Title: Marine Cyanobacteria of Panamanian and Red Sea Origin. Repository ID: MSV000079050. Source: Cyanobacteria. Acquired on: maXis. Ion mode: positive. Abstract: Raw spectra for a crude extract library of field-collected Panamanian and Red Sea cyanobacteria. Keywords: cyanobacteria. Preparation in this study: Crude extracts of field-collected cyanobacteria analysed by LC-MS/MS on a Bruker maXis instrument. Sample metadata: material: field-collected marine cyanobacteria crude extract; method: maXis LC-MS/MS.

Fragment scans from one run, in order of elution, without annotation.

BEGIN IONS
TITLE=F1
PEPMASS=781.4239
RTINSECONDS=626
260.1741 61
337.1284 65
338.2164 84
402.2057 999
403.2090 370
404.1886 98
405.3463 58
455.2558 104
483.2280 62
779.4994 86
END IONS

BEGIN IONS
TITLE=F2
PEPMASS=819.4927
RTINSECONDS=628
313.2793 116
388.2400 89
402.2090 94
403.2109 86
436.2480 117
438.2640 829
439.2661 448
440.2813 999
441.2831 315
442.2693 112
END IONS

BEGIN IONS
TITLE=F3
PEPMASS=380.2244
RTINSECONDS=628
140.0161 60
165.9946 386
166.0309 90
168.0110 56
182.0268 67
194.0272 70
195.0283 57
334.1831 280
335.1905 58
380.2260 999
END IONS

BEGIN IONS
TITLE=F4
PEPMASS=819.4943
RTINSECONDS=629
158.0576 53
313.2751 54
421.2342 56
438.2645 999
439.2689 347
440.2776 412
441.2831 269
442.2807 67
465.3168 64
819.4969 85
END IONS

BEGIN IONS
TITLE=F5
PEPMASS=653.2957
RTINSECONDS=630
252.1388 53
479.2422 54
503.2416 115
521.2536 88
565.2442 999
566.2478 347
567.2508 64
568.2516 56
607.2437 55
653.2955 867
END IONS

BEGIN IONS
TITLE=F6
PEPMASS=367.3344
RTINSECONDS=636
112.0057 338
159.1186 437
171.1176 234
172.0411 293
241.2112 288
310.2382 239
336.1973 278
352.2263 770
365.1875 388
367.3393 999
END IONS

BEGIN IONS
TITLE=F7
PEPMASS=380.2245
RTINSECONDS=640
153.0209 97
166.0337 124
194.0284 128
262.2153 200
294.2229 731
320.2035 410
322.2543 413
334.1801 179
366.2443 990
380.2261 999
END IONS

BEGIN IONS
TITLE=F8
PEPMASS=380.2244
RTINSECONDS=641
112.0208 267
152.0159 138
194.0284 179
262.2162 169
294.2247 597
320.2050 533
322.2554 432
334.1842 138
366.2456 999
380.2270 728
END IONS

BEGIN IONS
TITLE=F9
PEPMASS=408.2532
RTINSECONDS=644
134.0944 113
180.0813 85
182.0239 127
188.0515 208
188.0840 89
189.0611 111
219.0951 98
237.1108 86
406.2264 158
408.2541 999
END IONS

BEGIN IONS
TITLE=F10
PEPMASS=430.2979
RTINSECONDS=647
97.0997 65
111.1158 68
241.2533 751
242.2555 116
322.2585 47
372.3203 61
384.2532 48
390.2192 69
428.2871 93
430.2971 999
END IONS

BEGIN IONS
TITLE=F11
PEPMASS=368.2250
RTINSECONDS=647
140.0158 77
156.0135 96
168.0113 126
191.1778 123
206.0607 86
318.1903 206
321.1884 69
336.1991 820
337.2043 82
368.2264 999
END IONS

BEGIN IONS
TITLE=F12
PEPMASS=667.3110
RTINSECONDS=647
492.2077 81
503.2421 130
562.4536 79
565.2413 999
565.3298 84
566.2457 405
595.2908 88
664.4442 152
665.4275 88
667.3138 747
END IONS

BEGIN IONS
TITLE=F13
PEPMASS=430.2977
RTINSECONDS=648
97.0997 144
111.1168 74
148.0764 43
172.0410 80
190.0494 56
236.2367 89
241.2531 609
242.2544 183
386.2708 43
430.2992 999
END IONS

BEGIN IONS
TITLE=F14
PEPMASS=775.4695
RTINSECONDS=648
390.2072 75
408.2541 999
409.2570 188
410.2541 103
END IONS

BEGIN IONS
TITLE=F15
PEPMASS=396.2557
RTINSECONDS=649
134.0957 132
164.0156 223
182.0256 327
183.0260 100
188.0544 92
192.0489 107
346.2191 515
378.2462 999
379.2510 270
396.2608 486
END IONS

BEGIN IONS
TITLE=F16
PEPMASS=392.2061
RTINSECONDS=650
164.0143 36
346.2192 32
378.2460 46
390.2077 999
392.2071 138
END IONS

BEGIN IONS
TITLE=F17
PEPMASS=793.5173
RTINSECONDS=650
184.0763 95
313.2704 56
378.1878 52
390.2141 48
406.2434 51
408.2545 999
409.2567 275
410.2504 72
432.2153 57
791.5488 248
END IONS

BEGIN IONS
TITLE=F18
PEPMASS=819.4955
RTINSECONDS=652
130.0617 105
252.1426 95
390.2060 202
391.2107 143
442.2177 98
448.2101 193
449.2155 260
452.2832 999
453.2828 362
454.2959 301
END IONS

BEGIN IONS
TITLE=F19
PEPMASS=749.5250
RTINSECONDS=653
172.0931 65
368.2234 65
382.3042 88
390.2076 999
391.2073 275
392.2036 125
448.2072 77
577.5209 84
747.5132 339
749.5283 93
END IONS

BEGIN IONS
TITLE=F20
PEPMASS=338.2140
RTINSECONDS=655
124.0208 81
140.0184 85
152.0159 300
154.0313 116
166.0333 155
194.0659 74
292.1723 491
293.1761 133
320.1972 87
338.2156 999
END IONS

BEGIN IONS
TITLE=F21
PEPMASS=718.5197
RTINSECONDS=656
149.0548 639
238.2154 350
266.2115 695
274.2367 247
284.2226 728
302.2310 388
360.3231 517
361.3329 260
570.4711 999
571.4755 397
END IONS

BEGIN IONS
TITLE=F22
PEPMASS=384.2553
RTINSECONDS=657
116.0148 92
160.0439 70
184.0395 86
296.2412 92
336.1981 92
336.2500 68
352.2232 86
366.2459 116
382.3065 370
384.2567 999
END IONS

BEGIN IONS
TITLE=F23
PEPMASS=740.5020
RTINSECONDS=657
382.3061 133
383.3145 90
564.4599 69
592.4514 113
651.4929 150
652.4902 163
723.4741 113
737.5562 81
738.6202 69
740.5019 999
END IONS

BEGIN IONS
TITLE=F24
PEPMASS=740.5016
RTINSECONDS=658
407.2892 49
564.4522 60
592.4518 102
593.4550 81
610.4721 50
651.4919 216
652.4901 50
723.4748 48
724.4813 54
740.5009 999
END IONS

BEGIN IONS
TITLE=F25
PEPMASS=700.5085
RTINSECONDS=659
139.0181 135
248.1998 168
266.2113 270
334.1955 168
516.4380 144
664.4965 168
665.5269 127
682.5003 999
683.5027 397
684.4902 176
END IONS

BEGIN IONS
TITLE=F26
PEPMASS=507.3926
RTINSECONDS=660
103.0531 72
105.0701 101
130.0630 65
148.0754 999
149.0790 208
251.1576 245
252.1389 520
253.1407 122
505.3561 97
507.3947 839
END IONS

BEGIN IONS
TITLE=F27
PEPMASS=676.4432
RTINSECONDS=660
134.0936 81
151.8784 70
188.0571 96
406.2392 82
486.7036 66
493.7977 77
645.3589 69
673.5082 74
674.4382 72
676.4466 999
END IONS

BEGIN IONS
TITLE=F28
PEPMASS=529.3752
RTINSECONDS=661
115.8521 81
243.1517 84
299.1284 51
301.2197 89
329.2167 54
410.2414 120
505.9231 84
507.7767 77
527.3411 111
529.3758 999
END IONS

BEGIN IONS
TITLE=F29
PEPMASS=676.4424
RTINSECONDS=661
48.9368 62
140.0518 60
145.1051 66
577.5078 44
657.5035 69
673.4265 50
673.5862 50
674.3405 55
674.4609 60
676.4439 999
END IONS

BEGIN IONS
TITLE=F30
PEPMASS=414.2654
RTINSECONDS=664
134.1256 103
186.0181 114
227.2365 227
284.2034 274
366.2062 291
368.2231 999
369.2341 157
370.2231 141
411.3045 119
414.2641 162
END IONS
